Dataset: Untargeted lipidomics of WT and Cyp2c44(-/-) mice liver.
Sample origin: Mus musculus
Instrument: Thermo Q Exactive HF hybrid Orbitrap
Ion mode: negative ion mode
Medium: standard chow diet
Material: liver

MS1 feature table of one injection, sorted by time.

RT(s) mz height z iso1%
23 302.2099 1.1e5 - -
25 274.1892 7.9e4 - -
35 223.7987 1.6e5 - -
36 210.8845 5.0e5 - -
36 212.8822 3.8e5 - -
36 234.7618 2.7e5 - -
38 326.8310 1.2e6 1 9
38 232.7643 4.0e5 - -
38 230.7667 2.0e5 - -
38 298.8361 1.5e5 - -
38 324.8357 1.4e5 - -
38 236.7594 1.0e5 - -
39 404.8469 1.9e5 - -
39 476.7766 1.2e5 - -
39 386.8421 1.1e5 - -
39 622.7070 8.9e4 - -
40 316.8021 2.0e5 - -
40 318.7990 1.3e5 - -
40 275.9066 9.7e4 - -
44 248.8875 9.8e4 - -
46 472.8343 9.9e4 - -
54 225.8978 2.5e5 - -
54 215.8689 2.3e5 - -
55 227.8950 8.7e4 - -
56 217.8659 1.6e5 - -
56 348.8602 8.5e4 - -
57 205.8402 1.1e5 - -
58 207.8372 1.1e5 - -
60 225.0134 1.0e5 - -
67 443.1546 9.9e4 - -
69 231.9321 5.4e5 - -
69 429.1388 8.0e4 - -
69 401.1075 7.9e4 - -
69 385.1129 7.7e4 - -
77 462.8790 2.9e5 - -
77 666.8397 1.4e5 - -
78 394.8909 6.5e5 - -
78 855.8335 2.2e5 - -
78 598.8532 1.7e5 - -
78 734.8282 1.3e5 - -
79 758.8668 1.1e6 - -
79 782.8318 1.1e6 1 18
79 690.8791 1.0e6 - -
79 996.8233 9.1e5 1 17
79 698.8659 8.5e5 1 16
79 766.8536 8.4e5 1 19
79 850.8190 8.1e5 1 16
79 732.8599 7.9e5 - -
79 622.8915 7.1e5 - -
79 526.8554 6.7e5 - -
79 800.8477 6.4e5 - -
79 664.8719 6.1e5 2 43
79 756.8213 5.9e5 1 19
79 213.0155 5.6e5 - -
79 834.8413 5.6e5 1 28
79 826.8544 5.6e5 - -
79 458.8681 5.5e5 - -
79 240.9290 4.9e5 - -
79 798.8061 4.7e5 - -
79 894.8421 4.6e5 - -
79 787.8463 4.4e5 - -
79 333.9387 4.3e5 - -
79 868.8355 4.0e5 - -
79 1064.8116 4.0e5 - -
79 902.8289 3.9e5 - -
79 401.9261 3.9e5 - -
79 685.8647 3.8e5 - -
79 326.9038 3.8e5 - -
79 866.7932 3.7e5 - -
79 691.3808 3.7e5 - -
79 774.8404 3.4e5 - -
79 727.8451 3.4e5 1 60
79 693.8512 3.3e5 1 39
79 936.8227 3.3e5 - -
79 651.8709 3.3e5 - -
79 469.9160 3.1e5 - -
79 795.8334 3.0e5 - -
79 821.8412 3.0e5 - -
79 725.3739 2.9e5 - -
79 801.3497 2.9e5 - -
79 759.3686 2.9e5 - -
79 934.7806 2.9e5 - -
79 630.8793 2.8e5 - -
79 1080.7851 2.7e5 - -
79 962.8300 2.7e5 - -
79 528.8528 2.7e5 - -
79 657.3869 2.7e5 - -
79 761.8389 2.7e5 - -
79 335.0620 2.7e5 - -
79 733.3624 2.7e5 - -
79 767.3563 2.6e5 2 60
79 960.7849 2.6e5 - -
79 699.3690 2.5e5 2 57
79 827.3566 2.4e5 - -
79 1132.7972 2.4e5 - -
79 829.8273 2.3e5 - -
79 530.8664 2.2e5 - -
79 889.8276 2.2e5 - -
79 910.8166 2.2e5 - -
79 1148.7719 2.1e5 - -
